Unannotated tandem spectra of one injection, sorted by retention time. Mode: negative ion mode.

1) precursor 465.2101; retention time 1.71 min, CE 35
{"mass": [110.9616, 112.9851, 114.9246, 186.8797, 281.2167, 324.2006, 345.2253, 379.9465, 419.2028, 427.2273], "rel": [44, 100, 43, 45, 54, 47, 60, 45, 82, 48]}

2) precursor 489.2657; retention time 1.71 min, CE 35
{"mass": [68.9954, 100.9333, 112.9849, 125.8840, 200.1398, 344.1375, 357.9525, 443.1906, 453.2445, 453.2807], "rel": [19, 15, 100, 16, 16, 16, 16, 19, 22, 23]}

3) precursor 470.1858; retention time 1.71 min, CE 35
{"mass": [112.9849, 226.1550, 252.1349, 302.9853, 355.8723, 380.1933, 392.1923, 424.0172, 424.2184, 424.2547], "rel": [59, 20, 12, 14, 14, 16, 40, 16, 100, 67]}

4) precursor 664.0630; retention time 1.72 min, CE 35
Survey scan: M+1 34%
{"mass": [161.9058, 184.0393, 265.1466, 357.0043, 513.0485, 618.0696, 618.3243, 634.0651, 650.0599, 664.0632], "rel": [1, 2, 1, 2, 1, 4, 1, 3, 2, 100]}

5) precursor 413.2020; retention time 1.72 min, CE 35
{"mass": [68.9952, 112.9849, 118.9920, 168.9886, 218.9852, 367.1603, 367.1975, 367.2342, 368.9757], "rel": [4, 16, 10, 100, 23, 5, 14, 6, 81]}

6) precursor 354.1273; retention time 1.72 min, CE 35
{"mass": [68.9952, 87.0018, 112.9850, 166.8284, 336.2207], "rel": [46, 9, 100, 9, 20]}

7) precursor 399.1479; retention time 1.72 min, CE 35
{"mass": [68.9953, 112.9849, 139.0507, 153.0662, 222.1737, 251.8998, 303.9859, 321.1554, 353.1816, 353.2183], "rel": [10, 42, 31, 14, 10, 10, 20, 56, 46, 100]}

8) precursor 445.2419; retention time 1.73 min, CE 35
{"mass": [68.9952, 100.9330, 112.9849, 158.9748, 169.0973, 323.1704, 339.1656, 380.9748, 399.2395, 399.2764], "rel": [33, 32, 100, 25, 51, 66, 37, 51, 83, 32]}

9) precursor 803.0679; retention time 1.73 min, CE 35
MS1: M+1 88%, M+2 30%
{"mass": [171.1012, 238.8808, 261.8866, 265.1466, 306.7360, 332.9647, 432.1191, 728.0757, 756.0657, 803.0677], "rel": [2, 2, 2, 2, 2, 2, 2, 2, 9, 100]}

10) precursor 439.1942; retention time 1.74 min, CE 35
{"mass": [112.9849, 131.0201, 149.0974, 215.1211, 248.7613, 265.1466, 371.2786, 384.3350, 393.1781, 393.2137], "rel": [100, 40, 37, 43, 42, 57, 58, 51, 77, 57]}

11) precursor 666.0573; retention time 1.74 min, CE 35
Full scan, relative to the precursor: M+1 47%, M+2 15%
{"mass": [184.0393, 221.0598, 249.0544, 358.9989, 515.0432, 543.0383, 620.0646, 636.0596, 652.0547, 666.0576], "rel": [2, 1, 1, 2, 1, 1, 4, 2, 1, 100]}

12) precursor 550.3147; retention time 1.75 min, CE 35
{"mass": [96.9596, 100.9331, 214.1216, 240.1345, 265.1467, 266.1496, 309.1723, 309.2040, 474.2343, 504.2474], "rel": [5, 5, 5, 10, 100, 6, 7, 6, 10, 7]}

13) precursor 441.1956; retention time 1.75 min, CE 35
{"mass": [89.0938, 112.9849, 126.9036, 230.8965, 265.1458, 297.1526, 314.1403, 363.2019, 395.1991, 395.2281], "rel": [31, 100, 30, 37, 44, 59, 30, 39, 50, 89]}

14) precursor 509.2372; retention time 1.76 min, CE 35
{"mass": [96.9598, 112.9848, 126.9048, 214.1175, 265.1466, 266.1499, 297.1516, 311.1678, 463.2321, 463.2659], "rel": [10, 11, 7, 7, 100, 23, 11, 12, 11, 49]}

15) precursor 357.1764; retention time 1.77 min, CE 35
{"mass": [112.9849, 171.1017, 197.1175, 198.1241, 211.1326, 283.1766, 293.2108, 311.1709, 311.2213, 313.2362], "rel": [17, 15, 6, 6, 6, 7, 33, 49, 100, 6]}

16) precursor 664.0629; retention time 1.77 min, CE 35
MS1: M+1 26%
{"mass": [184.0398, 221.0607, 231.0802, 265.1463, 266.1477, 297.1501, 311.1673, 541.0422, 618.0696, 664.0631], "rel": [2, 2, 2, 13, 2, 2, 2, 2, 5, 100]}

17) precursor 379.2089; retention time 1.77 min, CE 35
{"mass": [174.9550, 183.0110, 293.2110, 311.1671, 311.2213], "rel": [14, 7, 4, 100, 16]}

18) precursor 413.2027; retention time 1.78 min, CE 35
{"mass": [112.9849, 141.1026, 168.9886, 240.1700, 277.1826, 335.1717, 339.2386, 367.1962, 367.2337, 368.9753], "rel": [22, 13, 26, 12, 31, 10, 10, 20, 100, 28]}

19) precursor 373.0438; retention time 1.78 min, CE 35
{"mass": [127.0505, 151.0868, 295.1400, 297.1555, 297.1917, 309.1912, 327.1659, 327.2024, 327.2383, 357.0125], "rel": [14, 17, 17, 33, 13, 17, 54, 100, 32, 35]}

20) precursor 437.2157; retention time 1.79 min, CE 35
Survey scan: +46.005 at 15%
{"mass": [265.1464, 268.1664, 277.1802, 282.9931, 299.0250, 311.1680, 357.0119, 373.0446, 391.2842, 409.2178], "rel": [85, 21, 25, 47, 100, 29, 62, 69, 62, 25]}

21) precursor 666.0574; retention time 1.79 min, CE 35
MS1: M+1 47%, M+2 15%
{"mass": [184.0394, 221.0595, 249.0544, 358.9986, 515.0432, 543.0380, 620.0646, 636.0597, 652.0545, 666.0576], "rel": [2, 1, 1, 2, 1, 1, 5, 2, 1, 100]}

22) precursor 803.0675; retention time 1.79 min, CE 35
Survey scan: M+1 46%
{"mass": [136.0792, 251.7374, 265.1469, 287.9771, 311.1669, 359.2281, 407.8747, 700.1011, 756.0704, 803.0673], "rel": [5, 6, 12, 7, 19, 6, 7, 9, 9, 100]}

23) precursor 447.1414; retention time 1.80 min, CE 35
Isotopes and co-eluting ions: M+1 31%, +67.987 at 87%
{"mass": [112.9849, 174.9551, 242.9421, 311.1672, 379.1546, 379.2083], "rel": [5, 10, 5, 100, 10, 4]}

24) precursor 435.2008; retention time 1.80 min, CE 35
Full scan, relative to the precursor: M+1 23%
{"mass": [73.8977, 85.0584, 113.0237, 127.1363, 324.0286, 348.0784], "rel": [72, 77, 100, 79, 81, 84]}

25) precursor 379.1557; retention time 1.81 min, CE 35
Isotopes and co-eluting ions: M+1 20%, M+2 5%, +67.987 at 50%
{"mass": [174.9551, 183.0111, 311.1672, 311.2213], "rel": [7, 8, 100, 5]}

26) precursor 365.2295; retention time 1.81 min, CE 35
{"mass": [183.0110, 297.1515, 297.2419], "rel": [10, 100, 7]}

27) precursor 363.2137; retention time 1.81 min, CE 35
{"mass": [158.9775, 208.9751, 225.0065, 226.9856, 277.2158, 282.9940, 295.2262, 299.0249, 317.2075, 363.2135], "rel": [14, 17, 61, 13, 18, 27, 97, 100, 26, 42]}

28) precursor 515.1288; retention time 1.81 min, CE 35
{"mass": [112.9850, 174.9551, 242.9423, 311.1671, 379.1544, 469.2773], "rel": [6, 12, 5, 100, 18, 4]}

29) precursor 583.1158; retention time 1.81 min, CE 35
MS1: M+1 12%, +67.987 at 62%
{"mass": [112.9850, 174.9552, 242.9418, 265.1468, 297.1515, 311.1672, 379.1546, 537.3408], "rel": [11, 14, 5, 12, 8, 100, 30, 6]}

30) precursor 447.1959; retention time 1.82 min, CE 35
{"mass": [112.9850, 174.9550, 225.0065, 242.9421, 311.1671, 379.1544], "rel": [4, 10, 6, 4, 100, 11]}

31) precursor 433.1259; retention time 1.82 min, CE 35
{"mass": [112.9849, 227.0465, 284.9734, 297.1515, 297.2420, 327.1666, 365.1390, 365.2287], "rel": [6, 9, 6, 100, 8, 4, 12, 7]}

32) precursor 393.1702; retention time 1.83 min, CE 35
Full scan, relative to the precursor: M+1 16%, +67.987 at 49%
{"mass": [183.0111, 325.1826], "rel": [8, 100]}

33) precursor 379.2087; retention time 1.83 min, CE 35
{"mass": [174.9551, 183.0111, 311.1671], "rel": [7, 7, 100]}

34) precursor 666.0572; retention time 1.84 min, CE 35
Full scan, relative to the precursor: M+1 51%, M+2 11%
{"mass": [184.0392, 221.0596, 249.0540, 325.1823, 358.9990, 515.0433, 620.0643, 636.0603, 652.0549, 666.0575], "rel": [3, 1, 1, 1, 2, 1, 4, 2, 1, 100]}

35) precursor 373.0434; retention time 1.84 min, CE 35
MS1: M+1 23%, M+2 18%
{"mass": [91.0214, 208.9753, 225.0065, 282.9933, 327.1662, 327.2023, 327.2388, 357.0124, 358.9920, 373.0439], "rel": [19, 14, 38, 12, 14, 48, 32, 100, 14, 16]}

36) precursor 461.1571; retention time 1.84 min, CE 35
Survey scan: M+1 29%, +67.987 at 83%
{"mass": [325.1826, 393.1701], "rel": [100, 12]}

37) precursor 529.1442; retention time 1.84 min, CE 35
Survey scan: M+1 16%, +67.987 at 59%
{"mass": [100.9330, 158.9748, 311.1674, 325.1828, 393.1704, 483.2946, 483.3321], "rel": [8, 5, 6, 100, 20, 7, 4]}

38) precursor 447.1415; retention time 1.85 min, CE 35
{"mass": [112.9849, 174.9551, 225.0064, 242.9422, 311.1672, 379.1543], "rel": [5, 13, 9, 5, 100, 10]}

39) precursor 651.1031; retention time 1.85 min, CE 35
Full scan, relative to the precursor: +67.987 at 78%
{"mass": [112.9850, 174.9552, 242.9423, 265.1465, 277.1821, 310.9300, 311.1673, 325.1826, 378.9166, 379.1547], "rel": [10, 23, 12, 7, 5, 4, 100, 15, 9, 25]}

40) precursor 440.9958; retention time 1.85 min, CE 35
{"mass": [68.9951, 96.9595, 112.9849, 141.1026, 167.0817, 304.9126, 311.1674, 363.2018, 395.2410, 395.2650], "rel": [49, 72, 100, 22, 33, 14, 64, 35, 35, 56]}

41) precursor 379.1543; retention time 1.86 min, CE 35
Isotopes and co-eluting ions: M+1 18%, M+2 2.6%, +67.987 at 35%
{"mass": [174.9551, 183.0111, 311.1671], "rel": [9, 6, 100]}

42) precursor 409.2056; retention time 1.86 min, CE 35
{"mass": [96.9596, 126.0552, 143.0818, 169.0974, 183.0122, 268.9155, 311.1673, 325.1830, 363.2028, 379.9841], "rel": [20, 14, 21, 22, 13, 13, 23, 100, 16, 12]}

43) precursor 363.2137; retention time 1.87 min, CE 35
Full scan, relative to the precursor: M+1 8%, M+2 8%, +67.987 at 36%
{"mass": [183.0111, 279.2310, 297.1514, 297.2419, 301.0215, 301.2159, 319.2255], "rel": [9, 6, 100, 62, 6, 4, 12]}

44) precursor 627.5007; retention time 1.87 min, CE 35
{"mass": [100.9330, 249.9847, 277.2159, 291.1996, 293.1783, 295.2263, 311.1672, 312.1711, 325.1826, 621.2618], "rel": [11, 10, 16, 17, 11, 100, 97, 12, 47, 11]}

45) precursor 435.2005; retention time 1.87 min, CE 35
{"mass": [149.0086, 247.2208, 251.2604, 262.0531, 328.0041, 366.3487, 371.0650, 416.9796], "rel": [60, 63, 63, 61, 63, 73, 100, 87]}

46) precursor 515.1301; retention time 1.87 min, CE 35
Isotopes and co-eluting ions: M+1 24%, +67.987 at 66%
{"mass": [112.9849, 146.9604, 174.9551, 242.9420, 310.9291, 311.1671, 379.1545], "rel": [7, 4, 32, 14, 4, 100, 20]}

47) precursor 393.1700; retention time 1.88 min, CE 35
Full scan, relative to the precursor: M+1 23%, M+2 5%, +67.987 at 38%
{"mass": [183.0110, 325.1827], "rel": [6, 100]}

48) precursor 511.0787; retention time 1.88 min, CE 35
{"mass": [102.9565, 223.0271, 225.0065, 315.0596, 325.1831, 333.0719, 357.0128, 373.0437, 435.2387, 465.1689], "rel": [15, 21, 100, 15, 24, 34, 27, 21, 16, 23]}

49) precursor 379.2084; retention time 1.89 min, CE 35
{"mass": [174.9550, 183.0110, 311.1671], "rel": [11, 7, 100]}

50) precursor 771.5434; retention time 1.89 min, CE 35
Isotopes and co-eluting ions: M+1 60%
{"mass": [112.9849, 147.8495, 186.0770, 218.1777, 232.1804, 325.1825, 383.9557, 470.6889, 657.2097], "rel": [4, 4, 5, 4, 5, 100, 5, 5, 6]}

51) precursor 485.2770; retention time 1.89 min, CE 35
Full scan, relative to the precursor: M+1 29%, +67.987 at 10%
{"mass": [84.9838, 96.9594, 99.9265, 100.9329, 112.9848, 291.1978, 309.6642, 439.2904, 439.3262, 485.2770], "rel": [2, 11, 2, 2, 5, 2, 2, 2, 2, 100]}

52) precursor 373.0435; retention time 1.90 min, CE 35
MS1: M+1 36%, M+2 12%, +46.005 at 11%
{"mass": [91.0217, 208.9750, 225.0067, 282.9934, 305.2141, 327.2029, 327.2403, 357.0124, 358.9909, 373.0442], "rel": [10, 27, 60, 20, 31, 12, 12, 100, 18, 29]}

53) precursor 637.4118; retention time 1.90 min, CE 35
{"mass": [112.9851, 291.1987, 293.1774, 305.2141, 311.1673, 312.1682, 325.1828, 326.1864, 339.1978, 492.3007], "rel": [8, 6, 11, 13, 30, 5, 100, 8, 6, 5]}

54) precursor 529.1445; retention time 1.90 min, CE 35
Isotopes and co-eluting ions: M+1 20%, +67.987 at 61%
{"mass": [158.9748, 325.1829, 393.1703], "rel": [4, 100, 18]}

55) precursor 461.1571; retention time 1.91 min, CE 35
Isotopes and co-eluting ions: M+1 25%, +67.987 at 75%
{"mass": [325.1827, 393.1702], "rel": [100, 11]}

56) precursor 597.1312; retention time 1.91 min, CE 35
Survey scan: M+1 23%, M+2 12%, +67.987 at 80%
{"mass": [112.9848, 297.2423, 325.1828, 393.1706, 529.3057], "rel": [4, 7, 100, 32, 5]}

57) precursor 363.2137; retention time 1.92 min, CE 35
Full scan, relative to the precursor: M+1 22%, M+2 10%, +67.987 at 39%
{"mass": [129.0915, 147.1098, 193.1230, 265.2164, 279.2327, 297.1521, 297.2421, 301.2162, 319.2260], "rel": [5, 4, 5, 6, 12, 13, 100, 6, 30]}

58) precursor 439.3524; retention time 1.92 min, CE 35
{"mass": [84.0694, 106.8650, 138.0002, 216.8053, 226.1451, 234.9927, 325.1833, 331.3283, 375.0397, 434.9438], "rel": [79, 65, 67, 71, 66, 66, 70, 81, 100, 73]}

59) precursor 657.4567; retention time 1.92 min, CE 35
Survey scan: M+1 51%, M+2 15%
{"mass": [112.9849, 325.1829], "rel": [5, 100]}

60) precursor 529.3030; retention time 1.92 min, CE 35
{"mass": [96.9595, 325.1826, 393.1698, 529.3030], "rel": [5, 100, 17, 58]}

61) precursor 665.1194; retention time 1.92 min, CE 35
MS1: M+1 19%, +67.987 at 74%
{"mass": [112.9850, 173.0262, 305.2133, 325.1828, 339.1979, 393.1699], "rel": [5, 5, 4, 100, 15, 28]}

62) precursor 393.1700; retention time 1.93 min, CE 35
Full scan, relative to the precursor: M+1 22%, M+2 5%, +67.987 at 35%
{"mass": [183.0112, 325.1828], "rel": [5, 100]}

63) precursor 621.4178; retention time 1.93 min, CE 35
{"mass": [218.2201, 291.1985, 293.1783, 294.1811, 295.2259, 305.2144, 311.1680, 325.1828, 326.1876, 532.8079], "rel": [5, 9, 13, 5, 5, 22, 5, 100, 6, 5]}

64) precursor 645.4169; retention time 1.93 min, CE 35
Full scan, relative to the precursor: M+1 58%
{"mass": [150.8595, 291.1988, 295.2263, 305.2134, 311.1676, 325.1830, 339.1986, 358.9917, 416.7094, 509.3244], "rel": [7, 9, 17, 18, 13, 100, 20, 8, 7, 8]}

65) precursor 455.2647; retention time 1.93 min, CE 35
{"mass": [112.9850, 190.0809, 198.2281, 297.2417, 311.1670, 325.1826, 387.2138, 391.2330, 409.2430, 455.2680], "rel": [36, 12, 12, 17, 16, 72, 16, 100, 75, 39]}

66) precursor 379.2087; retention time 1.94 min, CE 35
{"mass": [70.9632, 146.9603, 174.9552, 183.0120, 293.2108, 299.1981, 311.1672, 315.1928], "rel": [4, 16, 60, 5, 8, 7, 100, 9]}

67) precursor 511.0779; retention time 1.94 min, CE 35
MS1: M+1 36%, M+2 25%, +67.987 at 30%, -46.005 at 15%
{"mass": [223.0270, 225.0065, 243.0168, 299.0240, 325.1831, 326.1861, 333.0717, 357.0121, 373.0438, 465.1684], "rel": [21, 100, 11, 11, 12, 20, 26, 28, 16, 16]}

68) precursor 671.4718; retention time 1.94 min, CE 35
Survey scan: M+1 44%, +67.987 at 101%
{"mass": [183.0109, 293.1787, 295.2260, 297.2424, 325.1826, 339.1982], "rel": [5, 4, 8, 5, 19, 100]}

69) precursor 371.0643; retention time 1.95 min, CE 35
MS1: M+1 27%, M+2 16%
{"mass": [79.9569, 89.0424, 149.0090, 223.0274, 225.0067, 225.0244, 282.9940, 301.0045, 305.2144, 357.0128], "rel": [15, 13, 12, 33, 28, 46, 15, 12, 100, 54]}

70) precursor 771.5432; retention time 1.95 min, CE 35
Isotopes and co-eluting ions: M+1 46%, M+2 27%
{"mass": [112.9850, 198.7773, 240.2596, 241.1411, 305.2142, 325.1825, 339.1991, 380.2535, 547.2985, 737.0655], "rel": [9, 7, 6, 6, 16, 100, 10, 6, 6, 7]}

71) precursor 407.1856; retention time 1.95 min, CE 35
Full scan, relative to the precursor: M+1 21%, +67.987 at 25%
{"mass": [183.0110, 339.1983], "rel": [6, 100]}

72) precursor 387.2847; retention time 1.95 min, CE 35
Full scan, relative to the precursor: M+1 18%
{"mass": [94.8676, 102.0554, 102.8986, 107.0426, 120.9539, 127.0255, 286.1820, 292.9459, 319.2267, 349.3059], "rel": [23, 100, 24, 27, 30, 24, 25, 26, 36, 25]}

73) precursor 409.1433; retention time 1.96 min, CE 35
{"mass": [102.0394, 159.9778, 325.1829, 341.1952], "rel": [12, 15, 100, 66]}

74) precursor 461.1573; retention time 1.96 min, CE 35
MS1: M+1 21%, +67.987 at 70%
{"mass": [325.1827, 393.1702], "rel": [100, 13]}

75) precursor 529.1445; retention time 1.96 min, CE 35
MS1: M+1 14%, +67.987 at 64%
{"mass": [96.9595, 100.9330, 158.9749, 325.1827, 393.1706], "rel": [6, 6, 4, 100, 18]}

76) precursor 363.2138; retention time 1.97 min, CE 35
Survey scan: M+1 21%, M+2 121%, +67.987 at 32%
{"mass": [158.9777, 225.0066, 227.0037, 259.9113, 277.2164, 295.2264, 311.9766, 317.2085, 363.2139], "rel": [13, 19, 38, 6, 16, 100, 7, 24, 32]}

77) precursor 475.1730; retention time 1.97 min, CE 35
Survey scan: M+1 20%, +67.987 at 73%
{"mass": [339.1984, 407.1857], "rel": [100, 13]}

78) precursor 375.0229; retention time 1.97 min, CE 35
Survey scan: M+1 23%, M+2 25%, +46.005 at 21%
{"mass": [102.9561, 206.9402, 239.0223, 282.9938, 301.0045, 323.1394, 357.0121, 358.9914, 359.0104, 375.0232], "rel": [16, 15, 18, 91, 19, 18, 94, 88, 25, 100]}

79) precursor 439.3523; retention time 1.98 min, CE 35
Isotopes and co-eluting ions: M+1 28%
{"mass": [67.2111, 67.5264, 81.5347, 85.2477, 94.7274, 108.4617, 165.7556, 173.4044, 202.5540, 270.3279], "rel": [10, 11, 13, 12, 10, 10, 12, 100, 11, 12]}

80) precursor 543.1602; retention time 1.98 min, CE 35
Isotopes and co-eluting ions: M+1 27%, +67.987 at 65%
{"mass": [339.1750, 339.1982, 407.1856], "rel": [4, 100, 18]}

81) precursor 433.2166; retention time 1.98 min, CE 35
{"mass": [112.9850, 118.1552, 228.9814, 239.7243, 279.2323, 284.9734, 295.2281, 297.2421, 306.7047, 365.2293], "rel": [50, 9, 9, 9, 13, 22, 9, 100, 10, 64]}

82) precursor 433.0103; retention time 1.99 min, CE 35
{"mass": [72.8827, 112.9850, 220.1306, 279.2314, 284.9734, 295.2276, 297.2422, 334.2708, 365.2296, 390.7828], "rel": [11, 47, 9, 12, 27, 14, 100, 9, 86, 11]}

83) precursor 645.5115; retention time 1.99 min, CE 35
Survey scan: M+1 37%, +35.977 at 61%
{"mass": [269.2115, 295.2263, 305.2142, 325.1821, 339.1986, 424.3972, 462.2097, 478.5662, 593.6137, 594.3104], "rel": [21, 86, 52, 60, 100, 19, 21, 23, 20, 17]}

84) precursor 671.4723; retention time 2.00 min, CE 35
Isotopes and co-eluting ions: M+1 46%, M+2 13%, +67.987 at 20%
{"mass": [339.1984], "rel": [100]}

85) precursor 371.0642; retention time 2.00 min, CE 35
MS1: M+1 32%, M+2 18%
{"mass": [73.0016, 79.9568, 91.0216, 208.9753, 225.0066, 225.0247, 301.0048, 305.2141, 357.0126, 358.9911], "rel": [8, 8, 10, 8, 22, 19, 11, 100, 46, 12]}

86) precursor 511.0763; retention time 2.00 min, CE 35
{"mass": [223.0266, 225.0065, 228.0138, 282.9942, 311.1219, 315.0613, 326.1872, 333.0721, 373.0433, 465.1693], "rel": [22, 70, 18, 22, 16, 19, 18, 100, 15, 56]}

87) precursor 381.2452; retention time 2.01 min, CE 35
{"mass": [96.9591, 122.9746, 183.1010, 251.0874, 253.0880, 279.2303, 295.2243, 297.2407, 317.2067, 335.2184], "rel": [100, 9, 13, 9, 9, 11, 25, 21, 29, 17]}

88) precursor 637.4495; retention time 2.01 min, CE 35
{"mass": [112.9849, 297.2411, 305.2142, 325.1828, 339.1984, 340.2008, 365.2303, 455.1360], "rel": [10, 5, 100, 5, 63, 5, 6, 4]}

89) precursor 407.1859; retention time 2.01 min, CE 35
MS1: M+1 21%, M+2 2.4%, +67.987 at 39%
{"mass": [183.0110, 339.1982], "rel": [5, 100]}

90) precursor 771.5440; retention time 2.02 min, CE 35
{"mass": [129.9758, 158.9749, 219.2717, 305.2142, 325.1826, 339.1987, 473.2809, 610.4356, 628.9962, 640.5391], "rel": [33, 36, 34, 100, 97, 87, 92, 41, 38, 39]}

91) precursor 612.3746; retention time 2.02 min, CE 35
{"mass": [99.8658, 112.9849, 295.2271, 339.1981, 340.2018, 382.8997, 408.1892, 430.1906, 480.2935], "rel": [24, 33, 54, 84, 100, 25, 35, 24, 28]}

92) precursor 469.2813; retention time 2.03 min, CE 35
{"mass": [96.9595, 112.9850, 122.9518, 148.1592, 225.1851, 303.7071, 333.0716, 339.1982, 423.1227, 469.2823], "rel": [9, 11, 4, 3, 8, 3, 10, 18, 7, 100]}

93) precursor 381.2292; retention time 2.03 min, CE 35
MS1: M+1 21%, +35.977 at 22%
{"mass": [79.9568, 96.9595, 185.1758, 253.0887, 267.1046, 295.2262, 297.2424, 317.2078, 337.0782, 381.2301], "rel": [2, 21, 1, 2, 1, 4, 2, 2, 1, 100]}

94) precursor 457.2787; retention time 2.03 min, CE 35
{"mass": [80.0258, 104.0182, 114.0225, 140.8604, 271.2272, 316.9103, 328.0751, 372.8508], "rel": [55, 52, 53, 52, 100, 57, 49, 63]}

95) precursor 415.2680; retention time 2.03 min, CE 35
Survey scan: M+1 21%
{"mass": [79.9120, 89.1083, 92.9013, 211.0295, 337.8429], "rel": [81, 80, 80, 100, 85]}

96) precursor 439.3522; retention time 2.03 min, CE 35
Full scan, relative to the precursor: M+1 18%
{"mass": [165.1849, 377.4289, 389.1212, 415.9133], "rel": [77, 80, 100, 90]}

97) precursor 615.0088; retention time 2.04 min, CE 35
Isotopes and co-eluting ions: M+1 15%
{"mass": [104.9987], "rel": [100]}

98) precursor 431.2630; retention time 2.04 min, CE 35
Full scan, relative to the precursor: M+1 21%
{"mass": [149.0092, 169.0867, 191.0086, 241.7603, 282.9941, 293.2113, 295.2267, 363.2139, 377.1802, 379.8528], "rel": [36, 24, 16, 18, 31, 34, 100, 68, 17, 19]}

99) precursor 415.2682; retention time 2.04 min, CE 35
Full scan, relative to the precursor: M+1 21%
{"mass": [72.2781, 147.2905, 147.2998, 147.3095, 147.3201, 147.3289, 173.4046, 263.4432, 289.0531, 381.7561], "rel": [15, 15, 29, 56, 40, 27, 100, 14, 59, 14]}

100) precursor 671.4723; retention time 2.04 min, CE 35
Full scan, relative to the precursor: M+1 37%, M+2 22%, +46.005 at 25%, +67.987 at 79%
{"mass": [295.2264, 297.2417, 339.1982], "rel": [8, 9, 100]}

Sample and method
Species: Homo sapiens
Mass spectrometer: Obitrap ID-X Tribrid
Sample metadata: decomposition stage: Fresh; clinical group: deceased body donor; material: tibial bone; method: HILIC, negative ESI, metabolomics; time: 2-10 days (fresh, pre-placement)
Data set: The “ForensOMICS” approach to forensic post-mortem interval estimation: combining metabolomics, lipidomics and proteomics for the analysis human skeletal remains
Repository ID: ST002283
